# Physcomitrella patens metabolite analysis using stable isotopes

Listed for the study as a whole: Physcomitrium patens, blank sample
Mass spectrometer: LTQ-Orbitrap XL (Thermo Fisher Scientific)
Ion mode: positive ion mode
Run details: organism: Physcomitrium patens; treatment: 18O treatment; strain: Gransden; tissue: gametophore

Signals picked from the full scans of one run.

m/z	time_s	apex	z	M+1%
204.027	412	2.2e4	-	-
250.051	412	2.1e4	-	-
172.015	412	2.1e4	-	-
238.038	414	1.5e5	-	-
198.089	414	1.1e5	-	-
239.575	414	1.1e5	-	-
272.106	414	8.8e4	-	-
523.131	414	8.7e4	-	-
364.135	414	8.2e4	-	-
212.113	414	3.3e4	-	-
406.128	414	2.8e4	-	-
404.140	414	2.2e4	-	-
232.129	416	1.0e5	-	-
304.162	416	7.9e4	-	-
344.155	416	7.0e4	-	-
1081.376	416	3.9e4	-	-
309.129	416	3.4e4	-	-
219.098	419	1.4e5	-	-
203.103	419	1.2e5	-	-
901.304	419	1.1e5	2	55
982.330	419	9.1e4	2	79
276.119	419	9.0e4	-	-
205.118	419	8.6e4	-	-
418.134	419	7.2e4	-	-
330.139	419	6.5e4	-	-
249.108	419	6.4e4	-	-
1063.357	419	6.2e4	2	104
197.107	419	6.0e4	-	-
1297.431	419	4.5e4	-	-
264.071	419	4.1e4	-	-
224.059	419	3.7e4	-	-
295.102	419	3.5e4	-	-
192.098	419	3.3e4	-	-
909.816	419	2.9e4	-	-
210.061	419	2.6e4	-	-
192.990	419	2.4e4	-	-
188.635	419	2.2e4	-	-
492.193	419	2.0e4	-	-
188.630	419	2.0e4	-	-
578.946	419	1.8e4	-	-
